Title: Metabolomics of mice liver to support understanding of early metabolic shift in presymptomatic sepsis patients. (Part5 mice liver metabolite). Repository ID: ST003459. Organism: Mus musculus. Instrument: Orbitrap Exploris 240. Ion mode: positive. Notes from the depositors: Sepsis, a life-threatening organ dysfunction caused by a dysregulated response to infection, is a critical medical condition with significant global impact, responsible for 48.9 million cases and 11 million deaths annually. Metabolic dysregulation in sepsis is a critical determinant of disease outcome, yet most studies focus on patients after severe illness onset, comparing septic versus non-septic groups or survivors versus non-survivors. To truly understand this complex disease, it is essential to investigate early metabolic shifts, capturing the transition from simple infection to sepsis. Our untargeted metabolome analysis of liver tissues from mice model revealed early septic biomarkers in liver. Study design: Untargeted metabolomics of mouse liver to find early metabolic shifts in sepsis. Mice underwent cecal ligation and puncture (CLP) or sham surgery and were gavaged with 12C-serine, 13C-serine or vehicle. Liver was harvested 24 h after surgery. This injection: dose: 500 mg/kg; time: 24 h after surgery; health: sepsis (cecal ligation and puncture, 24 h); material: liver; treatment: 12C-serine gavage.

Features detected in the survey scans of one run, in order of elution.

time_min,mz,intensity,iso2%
5.43,278.117,2.1e5,-
5.44,260.160,9.8e5,-
5.44,494.746,7.9e5,-
5.44,76.039,5.1e5,-
5.44,146.081,4.0e5,-
5.44,144.065,2.6e5,-
5.44,452.251,2.5e5,-
5.45,430.225,8.8e5,-
5.45,147.047,7.3e5,-
5.45,104.053,6.6e5,-
5.45,235.111,3.6e5,-
5.45,241.118,3.4e5,-
5.45,199.144,2.6e5,-
5.45,167.082,2.5e5,-
5.45,268.669,2.4e5,-
5.45,298.115,1.9e5,-
5.46,318.202,1.3e6,-
5.46,252.109,3.6e5,-
5.46,365.720,2.4e5,-
5.47,288.203,7.7e5,-
5.47,281.113,4.0e5,-
5.47,551.319,3.8e5,-
5.47,465.293,3.5e5,-
5.47,391.213,2.4e5,-
5.47,138.128,1.5e5,-
5.47,247.129,1.3e5,-
5.48,501.253,9.8e5,-
5.48,265.195,3.0e5,-
5.48,451.237,3.0e5,-
5.48,340.198,2.9e5,-
5.48,334.504,2.5e5,-
5.48,361.198,2.2e5,-
5.48,489.778,2.2e5,-
5.48,256.175,1.8e5,-
5.48,326.854,1.6e5,-
5.48,336.678,1.2e5,-
5.50,239.149,2.2e5,-
5.50,414.264,1.9e5,-
5.50,614.000,1.8e5,-
5.50,372.170,1.3e5,-
